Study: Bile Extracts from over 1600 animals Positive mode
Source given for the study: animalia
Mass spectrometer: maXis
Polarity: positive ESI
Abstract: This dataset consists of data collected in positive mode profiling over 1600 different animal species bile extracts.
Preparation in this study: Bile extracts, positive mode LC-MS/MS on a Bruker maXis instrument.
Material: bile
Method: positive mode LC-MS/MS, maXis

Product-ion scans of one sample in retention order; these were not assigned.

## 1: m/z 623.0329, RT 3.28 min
> 269.9318 64,
> 287.9453 54,
> 289.9419 89,
> 331.9515 115,
> 351.9577 116,
> 353.9558 62,
> 373.9661 57,
> 393.9698 237,
> 413.9771 172,
> 415.9729 121,
> 455.9869 238,
> 457.9846 71,
> 475.9903 247,
> 477.9893 418,
> 540.0060 1000,
> 541.0067 100,
> 558.0178 347,
> 623.0317 974

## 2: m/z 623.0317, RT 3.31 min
> 289.9440 85,
> 290.9292 62,
> 309.9486 54,
> 331.9511 101,
> 351.9599 78,
> 353.9531 53,
> 393.9714 227,
> 395.9634 56,
> 413.9749 152,
> 415.9713 145,
> 455.9850 186,
> 457.9815 65,
> 475.9915 227,
> 477.9877 440,
> 540.0053 1000,
> 541.0084 117,
> 558.0182 393,
> 623.0327 858

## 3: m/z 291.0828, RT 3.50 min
> 121.0346 49,
> 131.0063 52,
> 149.0176 182,
> 170.9821 43,
> 181.0147 44,
> 187.0454 50,
> 201.0383 46,
> 205.0481 48,
> 235.0465 41,
> 246.1709 40,
> 289.1542 41,
> 291.0786 1000

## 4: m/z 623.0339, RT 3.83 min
> 287.9491 52,
> 289.9431 68,
> 331.9539 130,
> 333.9516 51,
> 351.9557 98,
> 352.9429 52,
> 393.9696 266,
> 413.9749 132,
> 415.9737 142,
> 455.9886 194,
> 457.9806 95,
> 475.9908 238,
> 477.9897 405,
> 478.9704 52,
> 540.0068 1000,
> 541.0098 134,
> 558.0170 379,
> 623.0311 900

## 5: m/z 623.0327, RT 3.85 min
> 289.9424 84,
> 291.9384 53,
> 329.9586 61,
> 331.9541 130,
> 351.9603 105,
> 373.9640 47,
> 393.9704 235,
> 413.9764 163,
> 415.9681 166,
> 455.9846 197,
> 457.9801 54,
> 475.9902 214,
> 477.9905 428,
> 478.9888 60,
> 540.0048 1000,
> 541.0068 136,
> 558.0164 358,
> 623.0300 976

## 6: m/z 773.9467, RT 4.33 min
> 337.2510 165,
> 338.2539 51,
> 462.2662 1000,
> 463.2694 307,
> 464.2667 73,
> 480.2767 434,
> 481.2800 108,
> 498.2859 232,
> 499.2894 86,
> 516.2968 97

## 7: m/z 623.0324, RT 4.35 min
> 287.9462 51,
> 289.9441 80,
> 331.9554 123,
> 351.9618 113,
> 352.9450 50,
> 393.9719 241,
> 413.9784 147,
> 415.9705 144,
> 455.9868 216,
> 457.9861 66,
> 475.9947 236,
> 477.9893 386,
> 478.9874 51,
> 540.0045 908,
> 541.0084 104,
> 558.0165 349,
> 559.0254 57,
> 623.0314 1000

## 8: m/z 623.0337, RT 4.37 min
> 289.9433 62,
> 329.9584 51,
> 331.9528 125,
> 351.9588 100,
> 353.9550 75,
> 373.9601 52,
> 393.9697 249,
> 413.9789 175,
> 415.9703 124,
> 455.9906 231,
> 457.9838 90,
> 475.9941 272,
> 477.9907 420,
> 540.0057 1000,
> 541.0076 124,
> 558.0152 336,
> 559.0201 53,
> 623.0312 884

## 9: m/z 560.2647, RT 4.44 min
> 119.0908 51,
> 133.0665 48,
> 140.0698 42,
> 161.0601 54,
> 163.1348 41,
> 243.0539 46,
> 291.0413 42,
> 327.0710 56,
> 333.0910 43,
> 337.2479 42,
> 394.0875 45,
> 507.0086 48,
> 523.2132 49,
> 524.2458 84,
> 540.2189 53,
> 557.2602 73,
> 560.2627 1000

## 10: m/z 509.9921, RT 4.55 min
> 123.0808 125,
> 147.9996 133,
> 157.1044 130,
> 211.0880 118,
> 227.1818 133,
> 311.0060 165,
> 337.2415 253,
> 343.6543 116,
> 412.2820 274,
> 445.1732 118,
> 456.2321 385,
> 472.2287 227,
> 474.2477 1000,
> 475.2643 432,
> 504.2800 208,
> 507.3371 130,
> 508.2487 204

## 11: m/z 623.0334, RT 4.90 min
> 287.9456 51,
> 289.9405 69,
> 291.9390 58,
> 331.9511 87,
> 351.9593 76,
> 353.9539 47,
> 393.9677 210,
> 395.9694 74,
> 413.9773 136,
> 415.9742 117,
> 455.9848 158,
> 457.9851 57,
> 475.9963 198,
> 477.9900 439,
> 540.0046 888,
> 541.0038 105,
> 558.0163 281,
> 623.0317 1000

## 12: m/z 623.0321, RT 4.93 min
> 289.9464 64,
> 290.9261 51,
> 331.9534 101,
> 349.9602 49,
> 351.9635 92,
> 353.9583 61,
> 393.9704 234,
> 413.9755 138,
> 415.9724 155,
> 455.9859 232,
> 457.9828 68,
> 475.9908 236,
> 477.9876 380,
> 478.9845 60,
> 540.0066 992,
> 541.0074 138,
> 558.0189 334,
> 623.0320 1000

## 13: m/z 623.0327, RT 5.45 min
> 287.9489 53,
> 289.9415 66,
> 331.9531 153,
> 351.9597 96,
> 353.9559 56,
> 393.9710 228,
> 413.9768 143,
> 415.9716 179,
> 455.9868 219,
> 457.9800 61,
> 475.9926 232,
> 477.9894 440,
> 478.9961 50,
> 540.0058 1000,
> 541.0076 145,
> 558.0193 341,
> 559.0284 52,
> 623.0339 984

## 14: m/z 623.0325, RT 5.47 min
> 269.9375 75,
> 289.9420 87,
> 329.9568 58,
> 331.9520 104,
> 333.9465 63,
> 351.9593 88,
> 393.9675 236,
> 395.9689 73,
> 413.9770 163,
> 415.9723 166,
> 455.9846 224,
> 475.9931 245,
> 477.9875 515,
> 478.9917 72,
> 540.0054 942,
> 541.0132 153,
> 558.0140 371,
> 623.0329 1000

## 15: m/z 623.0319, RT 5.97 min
> 269.9350 58,
> 289.9418 92,
> 331.9532 100,
> 333.9411 56,
> 351.9589 64,
> 353.9536 62,
> 393.9720 246,
> 395.9687 56,
> 413.9777 139,
> 415.9672 144,
> 455.9853 189,
> 475.9918 208,
> 477.9895 466,
> 478.9810 68,
> 540.0038 1000,
> 541.0063 102,
> 558.0166 316,
> 623.0316 994

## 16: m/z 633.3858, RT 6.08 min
> 121.0636 315,
> 133.0856 1000,
> 144.0753 477,
> 147.0789 270,
> 165.0903 210,
> 166.0909 603,
> 177.1123 885,
> 188.1028 563,
> 210.1176 335,
> 221.1384 390,
> 232.1315 324,
> 233.1892 626,
> 254.1420 238,
> 277.2155 773,
> 407.2051 593,
> 451.2287 591,
> 495.2547 415,
> 539.2805 206

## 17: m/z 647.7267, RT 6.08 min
> 102.0687 218,
> 121.0634 349,
> 133.0862 1000,
> 144.0779 526,
> 146.0929 216,
> 165.0918 313,
> 166.0880 504,
> 177.1112 876,
> 188.1045 812,
> 210.1166 269,
> 221.1385 370,
> 233.1912 712,
> 277.2165 716,
> 283.1716 285,
> 363.1726 260,
> 407.2053 700,
> 451.2314 802,
> 495.2551 397

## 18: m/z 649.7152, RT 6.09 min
> 121.0670 268,
> 131.0710 204,
> 133.0839 1000,
> 166.0910 363,
> 177.1107 585,
> 188.1039 412,
> 221.1346 233,
> 233.1594 176,
> 233.1914 781,
> 277.2163 554,
> 283.1766 195,
> 363.1780 242,
> 407.2010 570,
> 408.2048 179,
> 451.2261 721,
> 495.2611 413,
> 539.2914 169,
> 649.7111 669

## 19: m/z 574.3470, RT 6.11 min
> 121.0647 452,
> 133.0852 827,
> 147.0779 256,
> 149.0957 241,
> 165.0856 266,
> 166.0891 218,
> 175.0936 208,
> 177.1124 1000,
> 188.1017 323,
> 221.1331 189,
> 233.1927 947,
> 277.2151 448,
> 283.1727 274,
> 363.1801 273,
> 407.1960 596,
> 451.2294 806,
> 495.2533 502,
> 539.2855 198

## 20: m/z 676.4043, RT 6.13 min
> 121.0649 42,
> 131.0695 33,
> 133.0851 193,
> 144.0756 38,
> 165.0908 67,
> 166.0886 49,
> 177.1121 107,
> 188.1009 60,
> 221.1375 53,
> 233.1889 125,
> 277.2157 108,
> 283.1769 37,
> 363.1729 55,
> 407.1944 62,
> 451.2273 66,
> 495.2582 43,
> 673.8972 29,
> 676.3996 1000

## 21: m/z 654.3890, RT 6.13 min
> 121.0645 62,
> 133.0847 183,
> 144.0782 61,
> 147.0817 45,
> 165.0921 52,
> 166.0887 69,
> 177.1112 142,
> 188.1063 59,
> 210.1196 60,
> 221.1383 63,
> 233.1903 172,
> 277.2148 150,
> 363.1771 44,
> 407.2027 84,
> 451.2280 95,
> 495.2532 46,
> 539.2965 32,
> 654.3837 1000

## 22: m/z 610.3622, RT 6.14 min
> 121.0609 202,
> 133.0843 284,
> 147.0746 105,
> 165.0892 128,
> 166.0892 105,
> 177.1124 329,
> 221.1396 117,
> 233.1900 394,
> 277.1977 78,
> 277.2176 143,
> 317.2091 95,
> 363.1788 127,
> 407.2002 85,
> 408.2125 78,
> 451.2264 183,
> 463.2563 111,
> 495.2495 113,
> 610.3623 1000

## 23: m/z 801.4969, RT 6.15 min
> 146.9815 60,
> 184.0727 284,
> 185.0749 12,
> 277.2125 12,
> 599.5026 19,
> 621.4788 65,
> 622.4898 17,
> 745.4761 33,
> 746.4986 12,
> 801.4969 1000

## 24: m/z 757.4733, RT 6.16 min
> 184.0728 721,
> 185.0788 32,
> 361.2288 37,
> 757.4689 1000

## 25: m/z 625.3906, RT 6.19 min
> 393.9652 31,
> 455.9900 36,
> 475.9910 27,
> 477.9902 39,
> 540.0090 99,
> 541.0117 30,
> 558.0140 36,
> 622.0279 577,
> 623.0319 181,
> 625.3918 1000

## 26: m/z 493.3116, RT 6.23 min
> 99.0530 59,
> 103.0542 47,
> 125.0011 60,
> 128.0559 48,
> 181.0329 47,
> 184.0686 182,
> 191.0165 47,
> 207.0756 49,
> 232.1283 73,
> 338.0194 45,
> 340.2565 45,
> 357.1244 69,
> 381.1761 50,
> 427.1213 45,
> 493.3146 1000

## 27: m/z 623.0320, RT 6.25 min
> 269.9350 62,
> 289.9384 101,
> 291.9372 59,
> 331.9534 81,
> 351.9600 80,
> 353.9572 52,
> 393.9671 214,
> 413.9789 130,
> 415.9747 129,
> 455.9877 241,
> 457.9815 71,
> 475.9945 248,
> 477.9887 467,
> 478.9823 53,
> 540.0040 1000,
> 541.0048 136,
> 558.0116 354,
> 623.0309 985

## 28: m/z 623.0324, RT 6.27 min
> 289.9435 71,
> 329.9603 61,
> 331.9544 138,
> 351.9598 62,
> 373.9634 53,
> 393.9721 203,
> 413.9772 173,
> 415.9737 145,
> 455.9906 205,
> 457.9784 57,
> 475.9891 200,
> 477.9891 368,
> 478.9729 52,
> 493.9918 51,
> 540.0051 903,
> 541.0104 136,
> 558.0171 302,
> 623.0343 1000

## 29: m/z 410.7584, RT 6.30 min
> 124.9994 55,
> 151.0132 46,
> 163.0126 109,
> 184.0764 69,
> 319.1989 63,
> 331.2204 67,
> 337.0925 53,
> 337.1989 165,
> 338.2066 69,
> 339.2213 51,
> 341.1855 77,
> 343.1929 1000,
> 344.1944 235,
> 361.2054 318,
> 362.1951 89,
> 362.2175 107,
> 365.1985 48,
> 384.2165 59

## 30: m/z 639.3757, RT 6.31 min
> 121.0651 139,
> 133.0860 385,
> 144.0771 162,
> 165.0863 129,
> 166.0889 112,
> 177.1134 508,
> 188.1044 316,
> 210.1192 200,
> 221.1389 168,
> 247.2045 409,
> 283.1728 171,
> 291.2309 336,
> 363.1815 124,
> 407.2010 189,
> 451.2333 254,
> 495.2485 230,
> 539.2802 107,
> 639.3777 1000

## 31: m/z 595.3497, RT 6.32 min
> 121.0629 50,
> 133.0868 153,
> 144.0756 83,
> 149.0938 41,
> 166.0910 50,
> 175.0970 40,
> 177.1122 129,
> 188.1046 63,
> 199.0940 43,
> 210.1193 93,
> 221.1398 49,
> 247.2057 95,
> 291.2309 61,
> 407.2005 105,
> 451.2297 144,
> 495.2505 88,
> 593.6749 46,
> 595.3478 1000

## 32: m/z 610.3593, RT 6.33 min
> 102.0649 69,
> 121.0656 100,
> 133.0855 360,
> 144.0762 150,
> 147.0782 78,
> 166.0884 92,
> 177.1126 362,
> 188.1033 138,
> 210.1167 164,
> 221.1379 135,
> 247.2059 171,
> 291.2285 179,
> 335.1239 114,
> 363.1781 89,
> 407.1971 170,
> 451.2279 253,
> 495.2567 104,
> 610.3566 1000

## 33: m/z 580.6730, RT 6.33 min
> 121.0657 70,
> 133.0855 142,
> 144.0776 56,
> 166.0928 81,
> 177.1126 125,
> 188.1010 74,
> 210.1186 83,
> 221.1366 51,
> 247.2029 105,
> 363.1732 47,
> 407.2030 124,
> 408.2000 45,
> 451.2301 137,
> 495.2545 98,
> 536.6334 44,
> 578.6679 77,
> 579.0059 82,
> 580.6703 1000

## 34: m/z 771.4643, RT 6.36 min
> 133.0853 140,
> 144.0764 32,
> 147.0809 26,
> 165.0909 36,
> 166.0887 68,
> 175.0974 28,
> 177.1114 92,
> 184.0732 163,
> 188.1042 47,
> 210.1131 51,
> 232.1293 30,
> 247.2045 97,
> 291.2299 99,
> 311.1975 28,
> 451.2327 25,
> 768.9833 47,
> 769.4781 59,
> 771.4622 1000

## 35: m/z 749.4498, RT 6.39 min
> 133.0854 214,
> 165.0909 48,
> 166.0864 74,
> 177.1117 150,
> 184.0721 271,
> 185.0777 45,
> 188.1049 116,
> 209.1178 51,
> 221.1411 52,
> 247.2047 121,
> 291.2303 121,
> 311.2057 37,
> 335.2573 43,
> 407.1933 44,
> 421.2284 89,
> 451.2335 55,
> 495.2590 54,
> 749.4454 1000

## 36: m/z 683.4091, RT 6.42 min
> 121.0641 63,
> 133.0874 142,
> 147.0830 30,
> 165.0936 45,
> 166.0900 35,
> 177.1120 105,
> 188.1025 54,
> 210.1150 33,
> 221.1389 27,
> 247.1668 29,
> 247.2074 69,
> 283.1758 26,
> 291.2325 105,
> 292.2355 29,
> 407.2043 39,
> 451.2284 56,
> 495.2705 33,
> 683.4080 1000

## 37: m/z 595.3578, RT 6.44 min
> 133.0860 101,
> 144.0795 32,
> 149.0970 29,
> 165.0923 31,
> 177.1123 79,
> 178.1182 25,
> 209.1175 25,
> 221.1389 48,
> 247.2067 80,
> 283.1752 40,
> 291.2336 64,
> 363.1782 30,
> 407.1914 35,
> 451.2221 51,
> 478.3228 29,
> 495.2502 36,
> 593.3444 25,
> 595.3566 1000

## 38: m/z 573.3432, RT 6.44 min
> 121.0675 58,
> 133.0852 202,
> 144.0752 40,
> 147.0773 52,
> 165.0906 50,
> 177.1135 120,
> 188.0928 61,
> 211.1092 76,
> 221.1382 64,
> 247.2019 160,
> 248.2073 53,
> 251.0822 36,
> 291.2255 84,
> 399.1759 40,
> 407.1998 90,
> 408.2109 44,
> 451.2306 95,
> 573.3425 1000

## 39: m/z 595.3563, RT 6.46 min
> 121.0633 1000,
> 133.0884 944,
> 135.0793 361,
> 147.0806 416,
> 165.0874 343,
> 177.1117 788,
> 184.0726 637,
> 188.1066 249,
> 221.1387 358,
> 247.1494 262,
> 247.2052 326,
> 248.2070 316,
> 291.2026 258,
> 291.2296 771,
> 407.1985 655,
> 451.2387 732,
> 452.2416 255,
> 495.2555 444

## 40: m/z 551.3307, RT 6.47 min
> 121.0646 1000,
> 133.0826 772,
> 135.0994 551,
> 165.0851 346,
> 177.1129 919,
> 184.0750 368,
> 188.1034 404,
> 218.1214 357,
> 301.1411 344,
> 343.1908 570,
> 407.1931 704,
> 451.2354 488,
> 477.3088 412,
> 478.2882 383,
> 478.3281 711,
> 495.2558 506,
> 548.3367 333,
> 549.2744 444

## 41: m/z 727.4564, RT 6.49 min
> 124.9979 8,
> 133.0873 17,
> 175.0913 9,
> 177.1144 17,
> 184.0736 192,
> 185.0777 12,
> 247.2079 10,
> 321.1465 14,
> 421.2341 30,
> 422.2355 8,
> 478.3446 11,
> 542.4688 10,
> 542.5080 13,
> 666.4644 13,
> 725.5665 10,
> 727.4601 1000

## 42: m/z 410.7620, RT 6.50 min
> 124.9978 61,
> 163.0141 123,
> 181.0229 68,
> 184.0722 89,
> 319.1909 68,
> 331.2092 70,
> 337.2003 145,
> 341.1715 75,
> 343.1252 91,
> 343.1936 1000,
> 344.1584 49,
> 344.1958 188,
> 361.2022 399,
> 362.2141 88,
> 384.2177 67

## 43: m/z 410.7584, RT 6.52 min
> 109.1045 45,
> 124.9975 62,
> 163.0162 192,
> 181.0220 68,
> 184.0778 115,
> 209.0453 57,
> 277.2141 45,
> 319.1933 50,
> 331.2113 84,
> 337.2031 189,
> 343.1934 1000,
> 344.1935 197,
> 347.1850 47,
> 360.2194 47,
> 361.2063 439,
> 362.2100 131,
> 384.2213 52,
> 409.2111 56

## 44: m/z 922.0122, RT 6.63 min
> 135.0034 37,
> 146.9805 42,
> 231.1735 32,
> 257.1535 41,
> 301.1343 90,
> 313.2602 31,
> 315.0174 38,
> 324.9929 47,
> 371.1512 56,
> 493.1584 31,
> 621.4499 39,
> 621.4918 113,
> 622.4980 47,
> 745.4852 70,
> 746.4749 42,
> 804.5466 109,
> 805.5522 52,
> 922.0120 1000

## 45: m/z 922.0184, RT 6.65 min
> 146.9632 46,
> 146.9828 68,
> 184.0753 90,
> 301.1194 37,
> 313.2803 32,
> 316.0181 31,
> 421.2236 44,
> 489.2300 29,
> 525.2875 37,
> 621.4926 87,
> 622.4757 48,
> 622.5220 42,
> 678.0132 41,
> 745.3999 37,
> 745.4822 67,
> 804.5493 93,
> 805.5303 54,
> 922.0106 1000

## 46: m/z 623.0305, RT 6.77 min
> 289.9418 82,
> 331.9524 124,
> 333.9493 62,
> 351.9580 100,
> 353.9522 69,
> 393.9696 301,
> 413.9744 198,
> 415.9728 177,
> 416.9565 86,
> 455.9825 204,
> 457.9800 66,
> 475.9915 251,
> 477.9908 456,
> 478.9878 93,
> 540.0063 1000,
> 541.0071 142,
> 558.0181 361,
> 623.0336 995

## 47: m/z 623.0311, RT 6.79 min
> 204.9730 62,
> 269.9347 71,
> 274.9327 58,
> 290.9286 73,
> 331.9490 130,
> 351.9596 86,
> 393.9653 178,
> 413.9776 162,
> 415.9628 162,
> 455.9880 208,
> 457.9811 64,
> 475.9926 193,
> 477.9874 331,
> 478.9855 66,
> 540.0048 993,
> 541.0013 124,
> 558.0169 315,
> 623.0328 1000

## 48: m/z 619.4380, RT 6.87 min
> 289.9458 57,
> 290.9331 66,
> 331.9567 68,
> 333.9497 45,
> 349.9698 53,
> 351.9573 58,
> 373.9666 44,
> 393.9732 155,
> 413.9806 94,
> 415.9728 105,
> 416.9617 54,
> 455.9909 161,
> 475.9948 188,
> 477.9892 306,
> 540.0090 678,
> 541.0096 66,
> 558.0171 199,
> 619.4415 1000

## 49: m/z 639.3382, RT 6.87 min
> 140.0692 27,
> 184.0714 54,
> 223.0851 23,
> 265.2781 27,
> 321.1449 24,
> 421.2314 25,
> 563.2625 23,
> 564.2441 23,
> 565.2455 41,
> 565.2847 23,
> 583.2698 23,
> 609.2952 86,
> 610.2823 31,
> 610.3091 34,
> 611.3082 82,
> 612.3110 52,
> 637.3253 441,
> 639.3359 1000

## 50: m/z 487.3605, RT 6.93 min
> 107.0514 14,
> 135.0061 16,
> 140.0627 13,
> 184.0701 16,
> 217.0511 13,
> 263.1550 14,
> 361.1588 13,
> 421.2307 24,
> 428.2997 14,
> 471.3494 17,
> 485.3206 28,
> 487.3617 1000

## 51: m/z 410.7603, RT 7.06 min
> 124.9955 55,
> 163.0145 104,
> 181.0307 84,
> 184.0713 141,
> 314.1937 44,
> 331.2155 91,
> 335.1630 45,
> 337.1792 77,
> 337.2122 178,
> 339.2220 79,
> 343.1295 65,
> 343.1935 1000,
> 344.1979 246,
> 345.2024 66,
> 361.2005 366,
> 362.2012 94

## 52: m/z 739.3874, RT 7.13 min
> 184.0724 343,
> 186.0766 77,
> 187.0823 32,
> 313.2696 56,
> 343.1944 59,
> 361.2015 28,
> 421.2346 42,
> 478.3290 144,
> 599.4897 40,
> 600.5005 40,
> 601.5209 54,
> 602.5438 33,
> 709.3502 54,
> 711.2729 34,
> 711.3589 76,
> 737.2909 135,
> 737.3715 515,
> 739.3847 1000

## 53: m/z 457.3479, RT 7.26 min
> 124.9969 49,
> 135.1176 40,
> 180.1238 41,
> 181.0483 55,
> 185.1188 48,
> 186.1468 40,
> 203.0985 41,
> 238.2009 40,
> 457.3479 1000

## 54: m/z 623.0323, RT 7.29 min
> 125.9905 56,
> 289.9423 130,
> 291.9407 56,
> 329.9508 49,
> 331.9514 136,
> 351.9649 103,
> 353.9478 59,
> 393.9671 258,
> 413.9738 103,
> 415.9706 148,
> 455.9858 212,
> 475.9951 211,
> 477.9862 352,
> 540.0082 1000,
> 540.9986 136,
> 558.0195 287,
> 559.0287 100,
> 623.0338 946

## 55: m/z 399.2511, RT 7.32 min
> 98.9850 92,
> 109.0973 58,
> 124.9883 149,
> 163.0160 190,
> 181.0217 74,
> 184.0726 309,
> 199.0653 87,
> 216.9782 111,
> 311.2782 47,
> 313.2152 53,
> 319.1901 124,
> 320.2039 68,
> 331.2085 146,
> 337.2007 1000,
> 338.2092 282,
> 339.1994 61,
> 355.2168 149,
> 360.2193 69

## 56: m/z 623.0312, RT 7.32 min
> 289.9367 88,
> 331.9554 156,
> 351.9657 80,
> 353.9561 90,
> 373.9713 63,
> 393.9692 203,
> 395.9600 74,
> 413.9795 120,
> 415.9703 139,
> 455.9880 144,
> 457.9846 82,
> 475.9926 271,
> 477.9907 385,
> 539.9053 72,
> 540.0088 1000,
> 541.0092 81,
> 558.0136 241,
> 623.0280 810

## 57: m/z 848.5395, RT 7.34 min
> 146.9810 700,
> 184.0708 347,
> 421.2418 51,
> 447.3087 49,
> 503.3124 51,
> 575.5005 136,
> 576.4785 57,
> 597.4888 505,
> 598.4825 191,
> 599.4913 71,
> 721.4783 619,
> 722.4441 99,
> 722.4871 170,
> 723.4700 60,
> 780.4078 101,
> 780.5461 1000,
> 781.5547 449,
> 782.5275 147

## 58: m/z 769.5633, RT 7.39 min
> 146.9817 68,
> 184.0735 1000,
> 185.0772 64,
> 597.4824 59,
> 721.4810 71,
> 758.5693 116,
> 759.5758 48

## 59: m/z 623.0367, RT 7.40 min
> 289.9432 105,
> 290.9176 82,
> 291.9319 95,
> 329.9541 69,
> 331.9558 184,
> 351.9563 130,
> 393.9738 262,
> 413.9723 233,
> 415.9724 195,
> 455.9947 225,
> 457.9798 100,
> 475.9950 269,
> 477.9874 485,
> 478.9688 74,
> 540.0056 1000,
> 541.0085 165,
> 558.0142 420,
> 623.0306 745

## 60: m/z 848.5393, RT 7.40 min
> 146.9814 780,
> 164.9887 69,
> 184.0747 312,
> 502.3267 94,
> 575.5017 242,
> 576.5038 126,
> 597.4880 505,
> 598.4858 255,
> 599.4898 96,
> 721.4092 116,
> 721.4801 531,
> 722.4943 155,
> 780.4373 110,
> 780.5539 1000,
> 781.4545 58,
> 781.5576 446,
> 782.5645 118,
> 783.5565 62

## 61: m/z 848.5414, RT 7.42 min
> 146.9818 948,
> 164.9982 79,
> 184.0716 419,
> 465.2466 67,
> 502.3304 80,
> 575.4978 275,
> 576.4929 93,
> 576.5131 114,
> 597.4858 707,
> 598.4895 268,
> 599.4800 64,
> 721.4786 638,
> 722.4778 279,
> 723.4937 77,
> 780.3647 58,
> 780.5522 1000,
> 781.5532 463,
> 782.5660 159

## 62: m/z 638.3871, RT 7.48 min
> 184.0704 19,
> 197.0418 16,
> 234.8027 15,
> 264.2570 17,
> 337.2072 30,
> 368.1981 13,
> 382.2903 14,
> 392.1871 19,
> 406.1766 17,
> 420.2038 21,
> 421.1978 14,
> 483.2127 19,
> 510.2204 21,
> 511.2218 21,
> 518.2010 15,
> 565.3033 16,
> 636.3764 19,
> 638.3841 1000

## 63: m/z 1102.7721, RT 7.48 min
> 146.9832 126,
> 184.0723 51,
> 597.4855 176,
> 598.4913 64,
> 721.4791 281,
> 722.4829 138,
> 780.5499 1000,
> 781.5545 473,
> 782.5572 122

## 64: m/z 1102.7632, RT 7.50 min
> 146.9824 224,
> 184.0685 45,
> 597.4840 194,
> 598.4860 90,
> 721.4772 365,
> 722.4735 180,
> 780.5468 1000,
> 781.5529 502,
> 782.5596 129

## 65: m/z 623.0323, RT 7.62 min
> 204.9707 86,
> 331.9578 103,
> 333.9535 68,
> 351.9615 139,
> 373.9643 87,
> 393.9676 274,
> 413.9622 112,
> 415.9611 145,
> 455.9859 281,
> 457.9741 115,
> 475.9949 262,
> 477.9388 68,
> 477.9892 510,
> 478.9957 68,
> 540.0051 977,
> 541.0076 133,
> 558.0137 364,
> 623.0302 1000

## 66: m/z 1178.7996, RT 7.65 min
> 146.9810 82,
> 184.0709 194,
> 597.4857 127,
> 598.4869 63,
> 721.4783 282,
> 722.4682 123,
> 780.5531 1000,
> 781.5554 513,
> 782.5609 142,
> 804.5511 50

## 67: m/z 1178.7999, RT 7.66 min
> 146.9811 119,
> 184.0709 224,
> 575.5045 61,
> 597.4851 162,
> 598.4940 62,
> 721.3798 62,
> 721.4733 339,
> 722.4922 119,
> 780.5515 1000,
> 781.5554 585,
> 782.4976 55,
> 782.5629 188

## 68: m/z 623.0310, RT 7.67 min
> 204.9738 88,
> 289.9402 81,
> 331.9508 83,
> 333.9487 113,
> 351.9607 92,
> 352.9421 95,
> 393.9713 226,
> 413.9695 138,
> 415.9737 146,
> 455.9904 223,
> 457.9856 94,
> 475.9951 288,
> 477.9891 450,
> 478.9831 86,
> 540.0085 1000,
> 541.0020 140,
> 558.0156 400,
> 623.0309 892

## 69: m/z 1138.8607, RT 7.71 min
> 146.9815 135,
> 184.0738 55,
> 597.4841 194,
> 598.4885 64,
> 721.4769 292,
> 722.4791 138,
> 723.4851 42,
> 780.5503 1000,
> 781.5545 526,
> 782.5579 127

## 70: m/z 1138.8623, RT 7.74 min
> 146.9795 234,
> 184.0708 154,
> 575.5053 65,
> 597.4835 177,
> 598.4836 109,
> 721.4804 333,
> 722.4844 191,
> 723.4894 45,
> 758.5789 59,
> 780.5499 1000,
> 781.5532 488,
> 782.5610 138,
> 783.5657 44

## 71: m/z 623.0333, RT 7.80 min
> 289.9493 103,
> 290.9317 57,
> 329.9536 69,
> 331.9405 72,
> 351.9671 57,
> 353.9590 75,
> 393.9719 233,
> 413.9738 128,
> 415.9693 85,
> 455.9914 152,
> 457.9749 60,
> 475.9868 198,
> 477.9887 395,
> 478.9920 66,
> 540.0083 785,
> 541.0161 97,
> 558.0128 300,
> 623.0353 1000

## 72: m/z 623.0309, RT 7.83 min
> 125.9910 70,
> 287.9508 85,
> 289.9301 71,
> 290.9268 75,
> 291.9382 72,
> 331.9495 107,
> 351.9619 143,
> 393.9665 205,
> 413.9774 138,
> 415.9641 88,
> 455.9855 199,
> 457.9867 77,
> 475.9940 248,
> 477.9906 375,
> 540.0067 1000,
> 541.0129 139,
> 558.0201 354,
> 623.0296 859

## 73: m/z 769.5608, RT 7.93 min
> 146.9812 84,
> 184.0730 1000,
> 185.0773 56,
> 597.4828 75,
> 721.4756 83,
> 758.5666 127,
> 759.5767 51

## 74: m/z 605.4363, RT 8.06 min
> 111.0390 11,
> 127.0373 13,
> 133.0881 10,
> 155.0671 22,
> 171.0636 13,
> 184.0719 10,
> 208.1356 12,
> 279.1208 13,
> 323.1723 12,
> 493.3206 10,
> 603.4024 24,
> 603.4854 12,
> 605.4370 1000
